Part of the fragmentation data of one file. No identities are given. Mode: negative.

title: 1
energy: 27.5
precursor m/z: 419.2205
M/Z	abundance
59.012	100
191.055	26
199.774	21
245.213	26
345.206	50
390.265	26

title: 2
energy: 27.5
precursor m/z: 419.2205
M/Z	abundance
50.053	35
59.012	100
96.959	34
101.921	29
224.280	34
282.700	33
302.337	32
345.208	33
417.059	41

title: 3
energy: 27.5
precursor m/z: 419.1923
M/Z	abundance
57.033	2
59.013	8
71.013	9
73.028	7
85.028	5
101.023	8
113.023	4
135.080	4
137.096	16
155.107	94
156.110	5
161.045	2
181.086	5
199.097	21
419.192	100

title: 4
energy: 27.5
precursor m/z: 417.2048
M/Z	abundance
53.526	16
59.012	100
65.729	17
66.275	18
69.684	27
69.688	100
72.977	17
86.614	17
137.633	18
166.594	17
181.800	19
188.300	19

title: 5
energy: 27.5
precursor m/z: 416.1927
M/Z	abundance
58.028	3
59.013	38
71.012	4
84.045	3
85.028	3
93.033	7
100.076	6
102.055	61
111.044	2
126.055	4
128.034	100
129.038	3
135.044	3
144.066	8
146.045	24
155.034	3
170.045	8
173.045	22
188.056	7
191.056	8
209.118	3
225.149	3
227.129	11
243.124	7
269.139	4
287.150	24
398.182	7
416.193	85

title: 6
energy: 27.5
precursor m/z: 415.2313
M/Z	abundance
74.990	6
77.005	74
163.112	2
187.112	2
309.223	2
337.217	100
338.221	15
415.232	13

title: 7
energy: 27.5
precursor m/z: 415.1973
M/Z	abundance
55.018	2
59.013	100
71.013	61
72.992	3
73.028	76
83.013	23
85.028	8
89.023	16
96.959	4
101.023	69
113.023	15
119.034	6
125.023	3
131.034	4
143.034	5
149.045	3
155.107	5
161.045	11
193.123	13
199.097	2
227.035	3
255.030	5
283.024	2
284.033	5
285.041	3
355.175	3
373.187	10
415.196	24

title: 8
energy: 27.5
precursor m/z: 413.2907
M/Z	abundance
59.013	100
69.876	5

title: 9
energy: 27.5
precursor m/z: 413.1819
M/Z	abundance
59.013	100

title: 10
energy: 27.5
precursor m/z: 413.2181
M/Z	abundance
59.013	100
71.013	8
73.028	3
85.028	5
101.023	5
113.023	3
161.045	3
371.207	8

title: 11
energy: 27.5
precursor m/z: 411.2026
M/Z	abundance
59.013	100
71.013	23
73.028	25
83.012	5
85.028	4
89.023	8
101.023	23
113.023	9
119.034	3
137.096	8
161.044	4

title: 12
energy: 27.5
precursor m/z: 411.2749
M/Z	abundance
59.012	100

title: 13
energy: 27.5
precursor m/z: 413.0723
M/Z	abundance
59.012	5
71.012	2
80.964	3
85.028	2
87.008	2
96.959	2
111.007	2
123.008	2
124.015	12
125.023	2
139.003	4
141.018	3
151.003	8
152.011	79
153.014	2
173.044	2
178.998	29
191.055	8
193.013	2
207.029	2
208.001	73
209.008	5
223.024	2
353.050	2
413.072	100

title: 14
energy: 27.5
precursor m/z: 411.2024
M/Z	abundance
59.013	100
71.013	19
73.028	18
83.013	5
85.028	3
89.023	6
96.959	3
101.023	17
113.023	8
119.034	2
137.096	6
161.045	3

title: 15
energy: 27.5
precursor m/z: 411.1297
M/Z	abundance
59.013	9
107.013	2
108.021	6
109.028	79
110.032	2
151.003	6
152.011	2
153.018	100
154.022	4
178.998	4
411.130	2

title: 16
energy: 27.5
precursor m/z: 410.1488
M/Z	abundance
59.013	10
71.013	16
78.958	2
88.039	47
93.033	3
96.959	31
99.080	2
109.028	2
115.003	14
132.029	3
153.018	2
173.045	3
191.055	3
194.154	2
196.170	4
212.165	2
213.149	9
214.181	16
215.165	21
286.203	11
330.192	100
331.196	8
410.149	18

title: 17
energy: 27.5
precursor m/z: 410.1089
M/Z	abundance
57.033	6
59.012	42
71.012	23
72.992	13
73.028	12
75.007	8
85.028	23
87.008	8
89.023	8
96.959	22
99.008	6
101.023	15
109.028	16
113.023	15
116.049	27
121.028	26
127.039	9
129.018	9
147.044	8
158.060	5
160.040	23
189.040	14
202.051	6
207.050	100
220.061	26
249.061	27
392.099	6
410.109	29

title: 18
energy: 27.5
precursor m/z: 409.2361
M/Z	abundance
78.958	73
96.968	5
152.995	100
171.005	2
409.236	15

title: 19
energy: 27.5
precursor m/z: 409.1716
M/Z	abundance
59.012	55
71.013	3
79.956	7
93.033	2
96.959	100
120.995	9
173.045	3
191.055	6

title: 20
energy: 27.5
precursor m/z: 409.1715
M/Z	abundance
57.033	53
59.013	100
71.013	24
72.992	2
73.028	5
83.013	3
85.028	9
89.023	16
99.008	3
99.044	40
101.023	28
113.023	12
119.034	6
125.023	16
143.033	3
161.045	10
179.055	5
191.056	4
207.050	12
220.061	3
265.129	30
305.163	2
307.139	4
409.168	3

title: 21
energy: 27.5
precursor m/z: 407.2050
M/Z	abundance
59.013	23
96.959	7
111.080	12
123.044	7
125.096	20
127.112	8
141.091	8
171.102	21
193.084	19
195.101	7
201.113	59
207.100	9
209.080	16
213.113	36
219.100	8
223.095	100
235.095	41
241.092	14
249.110	7
260.102	28
278.113	45
289.180	14
307.191	32
325.202	90
326.205	7
329.173	68
330.178	7
347.175	29

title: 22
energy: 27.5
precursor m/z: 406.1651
M/Z	abundance
58.028	14
74.023	28
86.023	13
87.055	5
97.039	4
99.055	29
101.071	4
102.055	4
109.040	5
125.035	5
127.050	5
128.034	75
133.068	18
135.056	8
143.045	100
144.049	3
146.045	11
153.066	7
166.098	4
167.045	5
167.082	6
179.045	21
210.088	22
254.078	38
272.089	49
277.122	5
388.154	7
406.165	52

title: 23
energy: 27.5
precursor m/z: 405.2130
M/Z	abundance
59.012	100
71.012	3
73.028	2
85.028	2
96.959	37
99.044	2
101.023	2
135.065	3
139.112	2
180.066	3
181.123	2
201.113	3
207.138	5
209.118	8
225.113	2
225.149	7
227.128	43
228.133	3
243.124	10
251.130	2
269.140	13
287.150	35
288.153	3
387.201	9
405.214	40

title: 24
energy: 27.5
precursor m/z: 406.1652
M/Z	abundance
58.028	13
74.023	29
82.029	4
86.023	11
87.055	6
99.055	27
101.071	5
102.055	4
109.039	4
125.035	5
127.050	5
128.034	74
133.068	20
135.055	8
141.066	5
143.045	100
145.061	4
146.045	12
153.066	6
167.082	6
179.045	25
197.056	5
210.088	22
254.078	47
272.089	49
277.123	7
388.154	10
406.165	53

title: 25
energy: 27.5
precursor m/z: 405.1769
M/Z	abundance
57.033	2
59.012	9
69.890	2
71.013	8
73.028	7
85.028	6
96.959	2
101.023	7
113.023	2
135.081	5
137.096	15
155.107	85
156.110	4
181.086	4
199.097	21
346.165	2
405.176	100

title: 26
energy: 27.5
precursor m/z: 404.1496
M/Z	abundance
58.029	12
59.013	22
71.013	9
74.023	32
86.024	12
87.055	10
89.023	5
96.959	7
99.055	28
127.050	6
128.034	73
135.055	7
138.055	9
141.066	8
143.045	100
146.045	9
153.066	5
160.006	28
162.055	5
167.045	9
177.033	9
179.045	18
210.087	17
254.079	26
272.089	43
288.066	11
306.076	99
307.079	5

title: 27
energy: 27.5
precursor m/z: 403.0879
M/Z	abundance
59.013	15
71.013	13
72.992	9
81.033	6
85.028	23
87.008	5
89.023	5
93.033	11
95.012	4
96.959	19
99.008	10
99.044	3
101.023	10
108.021	15
109.028	48
113.023	9
121.028	5
123.044	6
127.039	8
129.018	11
151.039	9
153.018	81
189.040	11
207.050	100
208.054	4
249.061	11
267.071	9
403.086	21

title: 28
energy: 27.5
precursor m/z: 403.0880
M/Z	abundance
59.013	14
71.013	10
72.992	7
73.028	3
81.033	4
83.049	3
85.028	18
87.008	5
89.023	9
93.033	6
96.959	3
99.007	5
99.044	3
101.023	13
103.002	3
108.021	5
109.028	16
113.023	4
119.034	5
121.028	5
123.044	8
127.039	6
129.019	8
151.039	7
189.040	11
207.050	100
208.054	3
403.086	4

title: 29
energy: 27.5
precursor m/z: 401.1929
M/Z	abundance
58.028	28
59.013	59
70.029	20
71.013	21
85.028	7
89.023	16
96.008	20
101.023	15
111.055	5
112.039	4
113.023	8
113.034	20
114.019	28
119.034	6
129.066	6
131.045	41
155.045	25
161.045	6
161.096	5
167.107	5
173.056	13
177.128	5
191.056	7
221.118	13
227.128	5
286.166	28
383.182	18
401.191	100

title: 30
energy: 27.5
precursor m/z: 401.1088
M/Z	abundance
57.033	2
59.012	13
69.033	2
71.013	17
72.992	4
75.007	15
85.028	19
87.008	7
89.023	4
95.013	5
99.007	9
103.003	2
106.042	2
107.049	11
113.023	26
117.018	2
121.028	2
123.044	4
129.018	2
133.029	7
151.039	17
175.023	2
231.051	2
249.061	29
267.072	56
268.075	3
383.097	3
401.109	100

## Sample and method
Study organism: Vachellia farnesiana
Acquired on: Q Exactive
Project: Reference metabolome of Vachellia farnesiana, several tissues, redundant spectra removed
